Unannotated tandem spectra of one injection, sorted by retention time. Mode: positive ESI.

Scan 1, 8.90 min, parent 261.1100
MZ	rel_int
185.0438	22
189.0912	19
189.1268	23
202.1159	19
216.1361	20
243.1586	19
261.1092	100

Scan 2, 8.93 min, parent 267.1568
MZ	rel_int
107.0860	15
220.1008	14
231.1379	21
249.1481	19
249.1796	14
250.1424	24
267.1552	100

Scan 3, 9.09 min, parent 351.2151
MZ	rel_int
101.0586	17
191.1254	11
282.0978	24
305.1688	27
333.2017	12
349.1986	30
349.2247	15
349.3103	12
351.2145	100

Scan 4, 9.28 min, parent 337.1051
MZ	rel_int
169.0485	5
189.1079	4
254.8768	6
273.0512	4
300.8125	4
319.1907	5
321.0828	3
335.1884	3
335.2283	4
337.1039	100

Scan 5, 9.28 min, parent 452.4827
MZ	rel_int
167.0787	9
195.1001	9
197.1779	10
200.2068	14
218.9945	7
223.1081	17
228.2196	11
256.2649	9
265.0355	9
269.2245	7
282.0554	10
282.3130	11
291.8720	14
314.7306	8
315.6604	6
408.0441	5
419.4101	7
429.9778	8
435.3462	9
442.7990	13
450.2094	8
452.4805	100

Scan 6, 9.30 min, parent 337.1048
MZ	rel_int
137.0520	4
165.0616	5
175.1380	2
249.1516	3
278.1360	4
291.2226	3
318.9810	4
319.1802	4
319.2834	3
334.3710	2
335.1689	3
335.2208	4
337.1040	100

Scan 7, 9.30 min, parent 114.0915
MZ	rel_int
114.0911	100

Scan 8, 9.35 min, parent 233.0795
MZ	rel_int
160.1125	14
233.0804	100

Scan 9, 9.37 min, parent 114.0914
MZ	rel_int
113.0693	21
114.0907	100

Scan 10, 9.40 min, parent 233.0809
MZ	rel_int
190.8668	100

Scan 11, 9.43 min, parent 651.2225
MZ	rel_int
99.0808	45
108.0859	23
117.0944	19
176.1409	25
291.2090	25
293.2038	19
317.1979	25
320.8545	21
335.1871	19
336.7348	24
337.1050	100
338.1115	49
380.2386	19
383.2697	19
409.7556	19
422.4745	19
438.3681	21
447.3087	19
524.3292	20
525.3192	19
525.3511	20
649.4588	33

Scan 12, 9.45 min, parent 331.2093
MZ	rel_int
149.0582	97
150.0724	32
163.1130	22
185.9477	19
243.0944	22
245.0919	33
271.1631	22
283.8953	18
291.2098	15
294.1910	21
295.1937	22
329.1883	26
329.2352	16
331.2105	100

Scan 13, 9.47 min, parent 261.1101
MZ	rel_int
203.0806	13
207.1391	14
225.1485	16
261.1125	100

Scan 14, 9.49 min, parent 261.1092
MZ	rel_int
149.1102	23
225.1318	26
227.1443	18
246.0747	12
261.1097	100

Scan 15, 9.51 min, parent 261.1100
MZ	rel_int
123.0845	20
196.0081	14
220.0657	18
225.1674	23
243.1559	9
261.1099	100

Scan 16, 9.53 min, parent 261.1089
MZ	rel_int
167.0761	8
197.0912	6
201.1462	4
207.1355	5
256.8996	7
261.1109	100

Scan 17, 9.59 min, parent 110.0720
MZ	rel_int
99.5114	33
110.0710	100

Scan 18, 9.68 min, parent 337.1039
MZ	rel_int
133.0827	4
191.1123	4
193.1163	6
205.1055	2
268.0624	5
279.1630	6
283.1400	6
303.1242	5
317.2049	4
319.2049	4
335.1323	4
335.1825	5
335.2170	10
335.2599	6
337.1035	100

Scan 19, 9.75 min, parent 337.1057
MZ	rel_int
190.9004	2
279.1564	4
289.1294	4
303.1658	8
318.1704	7
320.2590	8
335.1766	9
337.1039	100

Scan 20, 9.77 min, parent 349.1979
MZ	rel_int
107.0944	12
113.0463	64
142.1387	12
181.8719	44
184.9790	40
195.1028	40
305.1628	44
322.7299	100
331.1884	50
332.1749	48
333.1992	32
335.2708	26
335.3146	48
339.9068	52
347.1894	42
349.1990	66

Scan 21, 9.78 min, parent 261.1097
MZ	rel_int
173.0542	7
189.0942	12
189.1243	6
205.0656	12
210.1472	4
243.1154	6
259.2831	8
261.1102	100

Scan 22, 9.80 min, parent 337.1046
MZ	rel_int
101.0730	6
175.1406	4
181.0832	3
190.9114	4
204.1455	5
209.0804	2
221.1511	4
249.1452	5
283.1601	3
302.0849	1
319.1778	5
319.2405	5
320.1770	5
334.9391	2
335.1505	3
335.2234	3
337.1036	100

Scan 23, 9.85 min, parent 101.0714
MZ	rel_int
101.0707	100

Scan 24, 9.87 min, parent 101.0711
MZ	rel_int
100.0744	22
100.1003	22
100.6350	12
100.6630	33
101.0705	100
101.2893	9

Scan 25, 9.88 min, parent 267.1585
MZ	rel_int
107.9638	24
123.0823	22
206.0935	29
208.8875	16
209.1265	24
226.1484	11
249.1480	14
249.2049	17
250.1489	22
267.1578	100

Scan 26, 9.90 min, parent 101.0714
MZ	rel_int
101.0714	100
101.0930	20
101.1130	20
101.5360	11

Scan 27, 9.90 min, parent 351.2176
MZ	rel_int
99.0411	16
116.1181	100
176.1488	51
182.9370	65
267.1209	59
267.1600	89
270.1107	43
282.0821	68
282.8184	73
284.1529	68
292.2157	62
295.1130	68
298.9192	51
333.1869	57
333.3010	57
333.9521	59
349.1786	62
349.2137	81

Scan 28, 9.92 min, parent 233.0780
MZ	rel_int
124.0873	21
191.0930	23
204.1028	14
208.9163	21
231.0957	17
233.0758	100

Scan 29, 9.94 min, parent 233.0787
MZ	rel_int
96.9162	15
185.8874	16
188.1232	14
233.0783	100

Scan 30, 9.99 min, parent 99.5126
MZ	rel_int
74.9349	25
88.0038	42
97.0097	100
97.9521	30
97.9975	35

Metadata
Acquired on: maXis
Run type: blank
Method: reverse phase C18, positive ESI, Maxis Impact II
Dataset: Lululemon clothes study
